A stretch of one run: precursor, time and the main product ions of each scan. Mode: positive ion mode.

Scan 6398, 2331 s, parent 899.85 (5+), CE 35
1995.988:15 1994.968:57 1980.543:20 1977.763:10 1964.652:35 1948.801:21 1943.403:67 1079.194:100 1061.355:52 1054.848:14 1033.016:22 881.577:9 879.995:9 863.668:78 860.184:17 849.384:45 827.021:22 826.366:10

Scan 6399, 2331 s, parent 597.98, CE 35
586.302:18 575.772:10 574.312:100 570.341:5 568.232:7 563.130:52 557.779:5 556.973:25 553.588:17 551.458:11 541.971:59 535.940:16 506.965:15 497.691:9 441.053:4 316.096:6

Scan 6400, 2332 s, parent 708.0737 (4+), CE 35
1999.898:8 1998.797:37 1985.452:7 1981.056:5 1978.914:5 1975.340:12 1972.177:14 1945.335:6 1929.751:5 684.064:100 680.084:4 679.425:6 607.579:4

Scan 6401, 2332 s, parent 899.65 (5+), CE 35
1989.818:21 1947.918:25 1946.223:31 1944.973:17 1943.250:30 1942.587:48 1928.338:17 1079.130:100 1061.379:65 1054.721:14 1050.944:18 1033.314:32 863.573:100 860.239:31 849.400:58 843.901:21 826.804:31 823.428:14

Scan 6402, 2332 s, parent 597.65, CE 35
588.054:6 586.637:7 575.151:6 574.206:100 568.341:18 562.857:39 557.098:31 554.401:9 553.601:28 551.525:6 548.139:9 541.933:42 535.625:12 533.640:11 506.611:19 497.520:7 493.123:14 244.920:8

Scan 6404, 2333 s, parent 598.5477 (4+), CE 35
1999.108:30 1986.529:69 1985.613:30 1937.592:69 1871.637:43 844.273:39 812.624:54 748.313:24 742.656:95 739.217:45 725.265:100 719.340:34 585.546:28 574.482:54 565.939:57 561.453:49 495.536:56 445.825:33

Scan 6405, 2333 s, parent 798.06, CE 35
786.108:22 778.096:9 770.440:10 760.749:6 754.792:36 754.179:43 748.486:24 743.645:12 742.592:100 739.471:15 725.654:10 719.503:11 688.019:6 678.180:26 676.630:6 580.845:10 579.932:21 498.499:8

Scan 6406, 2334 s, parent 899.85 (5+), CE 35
1999.062:26 1993.843:16 1989.412:45 1982.235:24 1970.815:53 1968.532:21 1956.853:53 1943.626:19 1935.104:22 1079.254:100 1061.539:61 1037.063:14 1033.054:33 880.320:16 863.792:64 860.243:27 849.553:48 826.795:40

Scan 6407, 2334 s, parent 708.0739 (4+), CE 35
1996.589:16 1983.470:60 1979.171:15 1974.864:14 1939.816:29 1934.016:5 684.045:100 678.524:7 607.658:12

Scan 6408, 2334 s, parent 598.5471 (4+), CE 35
1994.071:22 1990.874:25 1979.251:32 1976.899:18 1973.100:24 754.483:50 748.428:27 742.697:82 739.284:17 725.473:100 719.386:34 653.674:21 589.815:37 585.166:17 566.034:80 561.737:23 495.566:48 445.904:38

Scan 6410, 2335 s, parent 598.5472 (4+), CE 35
1979.339:19 1973.470:20 1960.665:62 812.420:16 754.241:37 742.736:62 725.264:100 719.364:23 653.576:23 585.393:40 576.854:20 574.445:19 565.940:55 563.177:20 561.546:29 542.045:16 495.390:44 445.904:29

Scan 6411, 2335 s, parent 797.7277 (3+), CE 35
1993.874:28 1993.228:37 1989.387:23 1980.331:21 1963.551:26 1956.502:36 1944.373:83 1087.330:95 980.612:24 979.746:43 908.368:24 786.319:38 754.297:86 748.382:28 742.640:100 725.218:29 719.271:26 580.132:27

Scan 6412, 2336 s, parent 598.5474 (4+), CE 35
1982.456:16 1978.599:21 1976.701:16 1974.635:100 1967.074:23 812.658:36 811.955:31 747.994:21 742.610:58 738.710:51 725.114:38 585.391:21 574.350:59 565.933:46 562.962:16 561.544:33 557.347:20 495.394:43

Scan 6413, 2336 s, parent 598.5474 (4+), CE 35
1968.193:13 1953.959:41 1941.622:16 1875.323:34 754.418:50 748.329:32 742.760:97 725.348:100 719.347:33 682.573:13 653.560:14 589.927:43 585.825:20 576.868:20 566.083:64 561.573:22 495.670:30 445.923:45

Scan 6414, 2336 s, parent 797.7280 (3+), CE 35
1999.131:18 1979.646:23 1968.030:25 1088.141:25 1087.399:42 980.583:18 979.796:18 915.377:17 908.506:21 864.873:16 786.234:26 755.021:23 754.330:63 748.488:26 742.694:100 725.601:22 678.156:34 580.099:17

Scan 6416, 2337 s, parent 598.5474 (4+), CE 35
1999.326:27 1977.427:31 1967.797:38 1919.364:47 812.696:32 754.360:63 748.461:54 742.688:100 738.893:24 725.347:88 719.405:39 678.538:29 590.052:23 585.426:32 574.554:28 566.060:90 495.477:72 445.993:59

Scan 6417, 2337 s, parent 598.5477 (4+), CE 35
1998.742:100 1991.233:66 1987.869:29 1976.822:29 1947.038:26 1829.746:29 812.161:78 742.526:78 738.515:53 725.242:74 719.212:33 653.518:28 585.257:29 565.930:61 562.829:36 561.375:37 495.410:58 445.689:34

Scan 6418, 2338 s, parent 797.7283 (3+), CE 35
1995.236:58 1959.768:16 1918.834:29 1904.906:15 1088.045:33 1087.251:68 1023.317:20 979.882:47 908.548:23 865.279:19 786.197:25 755.042:17 754.361:80 748.294:30 742.689:100 725.531:17 579.933:24 498.360:16

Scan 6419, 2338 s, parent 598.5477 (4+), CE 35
1996.877:40 1994.115:46 754.376:44 748.387:33 743.587:18 742.706:84 725.417:100 719.511:21 682.717:12 653.578:10 589.887:45 585.613:37 576.928:17 566.013:73 561.632:36 495.515:39 445.953:44 437.085:12

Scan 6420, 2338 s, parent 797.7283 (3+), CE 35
1986.825:13 1981.295:12 1968.787:40 1961.908:16 1957.262:14 1939.101:14 1926.763:17 1918.968:15 1909.018:15 1087.285:68 979.776:46 908.431:22 786.150:15 754.224:86 748.171:36 742.660:100 725.445:25 677.935:25

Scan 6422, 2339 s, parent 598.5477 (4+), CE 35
1996.923:34 1990.837:48 1988.222:32 1987.086:69 1984.976:33 1975.304:33 1923.108:58 1847.674:51 1837.971:52 754.193:80 743.100:37 742.465:92 725.251:100 719.179:40 565.827:80 561.483:61 495.372:55 445.813:39

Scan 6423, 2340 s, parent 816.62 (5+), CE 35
1999.455:18 1994.819:100 1992.587:27 1983.233:27 1971.827:23 1953.096:15 1946.206:21 1940.385:16 1907.456:13 1065.827:60 974.622:43 968.813:56 956.754:39 943.975:20 941.233:15 908.724:16 710.845:39 650.220:27

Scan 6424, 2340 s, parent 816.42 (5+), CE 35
1994.636:31 1987.086:44 1985.243:35 1965.203:34 1953.895:50 1952.577:23 1065.621:58 974.449:44 968.827:100 956.641:28 952.511:47 943.838:34 941.302:45 780.381:20 779.299:31 710.729:29 650.194:22 638.223:24

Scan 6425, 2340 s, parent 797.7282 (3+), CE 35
1968.335:26 1966.808:18 1965.697:22 1951.840:15 1888.009:30 1088.269:30 1087.331:46 980.599:18 979.738:33 908.487:17 864.744:16 786.269:52 754.418:100 748.138:15 742.680:76 725.193:27 678.291:42 580.096:22

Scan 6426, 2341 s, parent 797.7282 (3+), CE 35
1970.620:90 1956.764:13 1946.261:53 1930.225:14 1087.366:80 1023.345:20 1014.386:15 980.236:15 979.606:36 908.501:22 864.763:19 786.175:23 754.302:93 748.260:23 742.650:100 678.602:18 677.958:24 580.099:15

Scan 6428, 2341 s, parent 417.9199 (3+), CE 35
713.478:23 703.450:8 702.383:23 589.391:17 561.504:8 560.572:35 551.576:16 550.424:100 539.432:17 452.440:9 451.369:48 442.324:35 405.921:76 401.316:41 387.314:10 351.852:31 337.871:34 275.841:18

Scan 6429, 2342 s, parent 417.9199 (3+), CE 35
713.501:23 702.440:31 589.385:21 561.489:16 560.583:31 551.438:24 550.421:100 539.410:16 452.321:11 451.356:46 442.445:34 406.005:71 401.382:35 387.458:12 351.929:44 337.866:41 275.849:19 270.055:9

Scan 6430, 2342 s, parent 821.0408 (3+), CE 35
1992.510:6 1991.254:10 1979.339:6 1976.715:9 1108.846:6 1073.368:7 1024.768:5 1024.047:6 1016.687:11 967.807:11 959.740:13 911.533:6 910.757:18 809.821:8 788.839:100 783.369:19 782.767:12 739.623:7

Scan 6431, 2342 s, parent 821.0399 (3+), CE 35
1964.601:11 1109.410:8 1073.269:10 1060.012:9 1024.279:14 1016.322:7 967.717:14 960.206:10 959.367:8 911.136:33 910.499:12 809.871:8 789.146:100 788.479:41 783.704:27 782.922:27 740.309:9 739.594:14

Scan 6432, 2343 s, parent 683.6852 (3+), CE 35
1997.610:15 1987.584:10 1980.880:100 1959.757:7 918.550:6 907.199:6 864.124:4 863.225:8 807.200:5 806.411:5 742.189:7 651.103:36 636.037:18 634.649:10 612.654:16 605.476:5

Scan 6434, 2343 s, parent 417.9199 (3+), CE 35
714.610:8 713.544:27 703.549:10 702.494:33 688.492:7 589.412:22 560.614:37 551.437:19 550.410:100 539.486:16 451.430:53 442.331:34 426.346:11 405.980:80 401.409:45 351.830:43 337.845:33 275.691:18

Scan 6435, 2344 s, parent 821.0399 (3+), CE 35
1999.580:6 1995.696:32 1991.296:40 1931.504:10 1108.838:5 1073.323:6 1059.959:8 1024.809:7 1016.636:11 967.837:11 960.300:9 959.370:9 911.629:6 910.800:24 809.947:7 788.826:100 783.182:27 739.618:7

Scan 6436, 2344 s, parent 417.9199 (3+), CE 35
713.545:30 702.404:31 589.384:18 561.556:18 560.534:32 551.467:34 550.437:100 539.433:21 452.329:12 451.322:50 443.387:11 442.394:27 426.443:12 405.972:84 401.415:47 351.763:42 337.714:31 275.751:20

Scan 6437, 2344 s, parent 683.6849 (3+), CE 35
1991.147:28 1987.189:35 1986.232:20 1974.574:17 1954.971:90 1936.780:21 918.453:14 907.168:14 863.245:22 806.583:31 797.448:18 741.885:18 651.019:100 645.116:28 635.983:42 627.017:20 612.698:31 605.273:24

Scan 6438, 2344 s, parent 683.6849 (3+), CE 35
1971.167:39 1960.811:47 1958.121:45 1952.867:31 918.979:12 907.352:16 863.301:26 806.721:28 797.584:17 742.130:28 651.082:100 645.161:26 640.203:13 636.536:15 635.931:34 634.434:29 627.079:13 612.710:28

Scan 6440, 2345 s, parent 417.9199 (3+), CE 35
713.494:25 703.493:10 702.442:26 589.466:21 561.451:13 560.571:29 551.504:23 550.430:100 539.335:20 451.357:39 442.341:31 426.333:10 405.940:65 401.429:26 351.740:34 337.777:25 275.850:27 270.177:9

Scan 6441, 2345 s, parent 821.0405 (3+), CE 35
1991.616:18 1896.255:33 1109.140:5 1073.375:8 1059.806:7 1025.064:6 1016.290:9 967.828:9 960.185:4 959.534:7 911.619:7 910.808:19 809.791:9 788.867:100 783.094:36 740.067:8 739.400:6 317.185:5

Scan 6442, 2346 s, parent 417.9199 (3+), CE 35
713.507:25 702.481:25 589.465:17 561.437:17 560.574:31 551.448:31 550.426:100 539.435:21 452.379:14 451.347:55 442.327:32 405.980:80 402.000:13 401.291:36 387.427:14 351.787:47 337.805:40 275.742:25

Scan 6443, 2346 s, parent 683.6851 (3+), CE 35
1999.757:99 1998.733:43 1997.611:12 1952.709:22 1270.803:10 927.234:15 918.591:20 907.110:20 863.887:12 862.992:21 806.491:25 742.097:23 650.996:100 645.386:24 644.724:16 635.982:41 634.320:21 612.577:33

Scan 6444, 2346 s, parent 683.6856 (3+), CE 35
1983.238:59 1978.834:14 1939.661:47 927.267:15 918.681:25 907.238:28 863.242:33 806.778:48 797.771:18 742.109:23 733.090:14 650.997:100 645.129:36 636.155:58 634.344:20 627.121:14 612.666:33 605.246:18

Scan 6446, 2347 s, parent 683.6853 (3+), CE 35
1991.021:55 1989.489:26 1962.705:23 1940.748:21 1927.784:25 1882.650:18 927.341:21 918.477:21 907.230:27 863.174:40 806.530:32 797.863:16 741.939:20 650.972:100 645.011:36 636.142:56 634.398:17 612.584:38

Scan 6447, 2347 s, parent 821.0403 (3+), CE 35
1990.159:19 1980.978:51 1964.874:11 1932.849:9 1926.652:10 1108.867:7 1060.300:9 1016.724:8 968.279:8 967.651:9 960.264:7 911.785:9 910.822:26 809.691:14 789.567:37 788.797:100 783.006:27 739.847:11

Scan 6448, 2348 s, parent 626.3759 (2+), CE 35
1023.768:15 1022.675:32 924.603:10 923.655:30 811.539:37 810.544:100 601.576:7 443.463:7 442.362:41 369.301:8 329.268:8 230.071:5

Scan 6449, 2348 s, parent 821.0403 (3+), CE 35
1992.778:10 1990.534:10 1985.732:15 1976.764:42 1972.232:17 1941.392:9 1932.637:32 1891.207:12 1817.737:16 1108.730:10 1073.428:10 1016.688:14 967.754:15 959.411:12 910.748:24 788.730:100 782.888:33 739.713:11

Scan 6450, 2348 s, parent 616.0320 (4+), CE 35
1999.746:5 1992.721:7 1983.270:9 1976.948:5 1968.404:19 739.738:100 715.958:17 707.138:27 683.304:8 678.203:5 591.926:40 587.491:20 583.301:16 245.998:4

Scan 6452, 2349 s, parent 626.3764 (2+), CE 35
1023.806:18 1022.677:40 924.608:15 923.573:35 811.607:37 810.525:100 617.496:6 443.485:8 442.409:45 369.178:6 343.423:8

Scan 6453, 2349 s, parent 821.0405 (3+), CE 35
1997.713:27 1990.439:10 1984.426:35 1983.602:28 1926.169:16 1907.745:30 1024.364:11 1016.763:19 968.296:11 959.393:18 911.886:11 910.848:33 809.534:11 789.392:56 788.740:100 783.519:34 782.767:18 739.763:20

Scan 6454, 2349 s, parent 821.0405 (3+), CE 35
1997.325:100 1987.236:16 1969.013:5 1967.698:12 1966.880:5 1963.832:7 1948.670:7 1941.272:22 1886.853:11 1883.688:17 1016.703:4 967.867:6 910.841:8 809.605:7 788.654:41 783.515:5 782.870:12 739.687:5

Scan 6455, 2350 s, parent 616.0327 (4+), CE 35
1997.771:5 1996.974:9 1987.821:5 1981.907:21 1965.594:6 1953.775:8 1918.998:16 1917.368:5 786.628:6 739.793:100 716.066:22 707.117:24 683.449:8 678.295:5 592.867:5 591.874:49 587.614:13 583.398:30

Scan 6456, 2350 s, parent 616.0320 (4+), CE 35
1997.424:5 1994.205:7 1992.582:11 1984.912:6 1969.756:61 1967.899:20 1959.897:12 1945.317:6 1919.196:8 1859.598:7 786.598:8 783.435:6 739.669:100 715.937:19 706.998:35 591.765:37 587.586:18 583.286:23

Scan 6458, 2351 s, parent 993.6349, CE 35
979.994:100 977.239:28 976.498:17 975.307:15 960.650:19 957.701:15 954.850:34 947.514:98 944.653:14 933.754:31 933.041:53 929.972:20 928.191:19 910.722:52 894.245:15 884.691:23 873.106:26 864.538:17

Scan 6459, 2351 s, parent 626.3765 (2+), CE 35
1023.768:11 1022.673:31 924.709:16 923.628:38 811.662:33 810.571:100 443.493:8 442.383:45 369.311:8 343.174:5 329.408:7 230.097:5

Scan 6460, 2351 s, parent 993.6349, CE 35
980.073:97 954.950:22 947.513:100 933.828:18 933.204:71 931.630:19 928.041:25 910.761:70 873.358:37 836.601:28

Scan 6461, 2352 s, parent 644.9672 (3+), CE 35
1908.567:10 846.560:6 837.984:8 837.372:6 782.448:9 781.788:10 726.039:13 725.405:53 676.002:100 633.229:34 612.693:6 606.652:84 600.531:8 589.496:8 566.331:13 565.520:7 486.857:5 467.028:12

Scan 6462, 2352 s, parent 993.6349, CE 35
980.128:87 977.729:17 975.267:21 963.060:10 961.040:17 960.324:11 954.723:35 947.690:100 943.638:13 933.756:24 933.150:28 929.527:13 927.862:11 910.764:25 884.885:14 873.734:20 872.935:15

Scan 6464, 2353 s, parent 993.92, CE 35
980.061:100 977.718:36 974.928:32 954.524:20 949.093:23 947.353:69 935.394:22 933.739:36 927.911:21 910.759:68

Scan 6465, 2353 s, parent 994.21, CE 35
980.137:84 977.708:14 974.873:10 961.382:8 960.706:9 955.489:15 954.614:25 947.661:100 944.283:20 933.409:64 931.565:9 929.927:10 928.029:17 910.743:40 884.802:9 873.634:19 872.985:17

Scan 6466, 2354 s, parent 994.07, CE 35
980.024:100 977.739:21 976.735:30 975.077:29 963.077:17 955.370:19 954.517:22 953.180:13 948.167:26 947.378:90 933.391:74 910.794:54 890.871:13 884.906:28 881.480:20 873.364:44

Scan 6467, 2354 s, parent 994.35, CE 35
980.361:100 977.677:14 976.740:15 975.286:20 964.180:12 954.801:45 948.487:12 947.678:87 947.070:19 944.151:31 933.434:74 929.908:17 928.026:18 925.455:10 910.828:58 907.320:11 884.954:21 873.293:36

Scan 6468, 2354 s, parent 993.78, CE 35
980.027:100 977.413:48 963.871:25 960.803:20 954.760:28 947.378:82 944.954:18 943.732:21 933.471:26 910.597:35 890.885:22 873.737:17 873.053:27 816.594:16

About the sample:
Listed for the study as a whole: food metagenome, blank sample
Instrument: LTQ-FT (Thermo Fisher Scientific)
Run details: food: Liquid milk; organism: food metagenome
Study: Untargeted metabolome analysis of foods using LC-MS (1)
